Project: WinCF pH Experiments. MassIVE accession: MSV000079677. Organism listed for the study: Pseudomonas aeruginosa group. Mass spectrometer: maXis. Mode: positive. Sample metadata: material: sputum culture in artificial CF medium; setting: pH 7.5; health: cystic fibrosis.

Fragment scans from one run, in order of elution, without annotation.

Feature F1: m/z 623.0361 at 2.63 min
623.0270 100
540.0034 49
152.0553 28
476.0164 26
136.0611 19
255.0914 18
95.0206 17
540.9871 17
173.0987 17
296.8536 17

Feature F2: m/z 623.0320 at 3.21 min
623.0329 100
540.0111 94
558.0290 61
478.0047 43
400.3608 39
333.0170 34
392.7175 33
190.9322 31
382.9935 31
396.6625 31

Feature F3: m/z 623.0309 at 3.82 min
623.0254 100
540.0057 79
371.1897 27
211.1708 25
334.0765 23
167.9999 22
187.0624 22
327.0545 22
435.9429 22
437.2179 22

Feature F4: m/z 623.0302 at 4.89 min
623.0268 100
540.0015 72
438.8494 53
478.0086 48
475.9829 39
541.0925 26
344.8587 26
384.9604 26
311.9512 25
621.3155 25

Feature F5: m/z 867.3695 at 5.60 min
453.1677 100
454.1718 33
455.1661 14
437.1862 7
452.1953 3
454.9979 3
453.2992 3
455.5110 3
127.0395 3
456.1644 2

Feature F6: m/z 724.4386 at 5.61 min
437.1930 100
438.1973 58
439.2010 18
165.1141 6
438.1361 5
399.2478 5
208.0629 5
313.3209 5
462.1960 5
307.2196 4

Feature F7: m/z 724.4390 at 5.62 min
437.1924 100
438.2020 23
544.5334 11
186.0825 11
436.4416 11
569.3237 10
293.1590 10
184.0759 9
283.0410 9
588.3232 9

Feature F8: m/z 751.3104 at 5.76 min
437.1938 100
337.1024 54
438.1929 40
439.2006 8
338.1050 7
129.0527 5
411.9217 5
352.0983 5
337.1665 5
335.1935 5

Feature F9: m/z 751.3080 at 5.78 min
437.1921 100
337.1043 35
438.1977 27
439.1916 9
338.1073 6
119.0856 4
437.2711 4
561.1763 4
364.9547 3
443.1864 3

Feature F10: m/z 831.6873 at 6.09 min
184.0713 100
185.0753 17
660.3060 13
416.9520 11
197.0591 11
437.1749 10
104.1124 10
227.1925 10
184.1085 10
420.3236 9

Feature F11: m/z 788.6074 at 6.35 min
184.0734 100
606.5621 12
242.1538 11
397.7004 10
102.0679 9
122.0551 9
640.2634 8
422.2203 8
443.1947 8
207.0921 8

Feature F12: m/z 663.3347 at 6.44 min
365.1339 100
663.3333 39
366.1369 22
361.1373 19
133.0839 17
320.2501 17
480.2886 14
125.0623 14
341.1664 14
255.2499 13

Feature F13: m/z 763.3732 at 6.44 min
421.2323 100
184.0703 41
422.2387 18
365.1392 17
423.2412 14
421.3040 9
112.0528 8
113.1053 8
422.3186 7
282.2826 6

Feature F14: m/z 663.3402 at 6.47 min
365.1343 100
663.3373 53
366.1315 39
367.1421 27
164.0788 22
319.2249 21
365.1979 18
322.1808 16
365.2245 15
545.3528 15

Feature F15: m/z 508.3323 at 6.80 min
508.3277 100
462.2666 51
463.2610 42
342.3094 37
343.3098 35
407.3931 33
381.1754 30
290.9071 26
140.1454 22
193.1884 22

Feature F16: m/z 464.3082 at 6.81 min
464.3073 100
133.0827 24
171.0654 24
337.1543 20
338.1838 17
257.1617 16
327.0619 16
222.1123 14
343.2103 14
254.2913 14

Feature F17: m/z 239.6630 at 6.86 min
218.1338 100
104.0576 34
138.1008 30
118.0664 29
151.0934 29
157.0894 29
182.0910 28
205.1316 27
140.0888 27
224.1375 27

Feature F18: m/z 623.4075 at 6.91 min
323.2558 100
324.2571 24
341.2055 8
325.2571 5
323.2017 5
321.2390 4
325.2313 3
540.0089 3
342.2137 3
321.2781 3

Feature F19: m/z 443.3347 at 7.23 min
443.3334 100
131.0840 7
355.1674 6
391.9539 6
135.1247 6
333.2458 6
240.9954 6
385.1753 6
231.0890 6
261.1364 6

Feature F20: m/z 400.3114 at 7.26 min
400.3126 100
184.0978 47
264.2702 43
123.1191 39
172.1272 32
303.1817 31
109.0995 30
129.1432 30
157.1043 28
175.1130 28

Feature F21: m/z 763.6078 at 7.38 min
184.0736 100
177.1094 35
185.0761 26
133.0833 14
102.0632 12
221.1329 12
547.3272 11
186.0764 10
210.1242 10
168.1126 10

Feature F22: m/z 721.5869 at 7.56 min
184.0733 100
577.5176 21
578.5261 14
185.0780 9
265.2505 6
579.5260 4
125.0002 4
177.1126 3
168.1087 3
239.2393 3

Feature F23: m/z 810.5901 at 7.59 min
184.0741 100
810.5948 38
808.5903 33
454.7268 17
356.2924 15
495.0460 15
538.6126 15
258.2821 13
555.2880 13
126.0959 12

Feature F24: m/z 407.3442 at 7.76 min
407.3392 100
264.2610 20
184.0724 20
133.0855 19
360.3527 14
262.2398 11
121.1020 11
344.1992 11
247.2570 10
404.2771 10

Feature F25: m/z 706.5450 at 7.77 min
184.0737 100
133.0832 15
270.3130 14
185.0759 14
340.2977 13
564.5339 13
379.2313 11
223.0680 11
379.2761 10
429.2470 10

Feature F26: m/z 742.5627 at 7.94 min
184.0744 100
164.0056 13
603.5383 12
339.2867 9
683.4792 7
204.0855 6
742.5705 6
551.9391 5
185.0831 5
125.0002 5

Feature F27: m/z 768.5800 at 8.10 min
184.0735 100
627.5255 14
186.0699 13
185.0762 13
340.3008 9
158.0925 8
629.5508 8
138.0589 8
375.2879 7
109.0953 7

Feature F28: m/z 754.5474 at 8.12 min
184.0728 100
185.0739 14
186.0758 11
138.0589 9
337.2719 9
164.0154 9
613.5414 9
308.8566 8
127.1092 8
312.3458 8

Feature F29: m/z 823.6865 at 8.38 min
184.0740 100
423.3452 91
424.3478 13
185.0734 11
381.2916 8
425.3582 8
264.2808 7
366.1634 7
565.5833 7
230.1169 6

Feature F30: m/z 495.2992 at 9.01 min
495.2990 100
242.2559 11
362.2144 11
437.3557 10
477.0222 10
254.2764 9
268.3044 9
240.2583 9
137.1284 9
349.2580 9
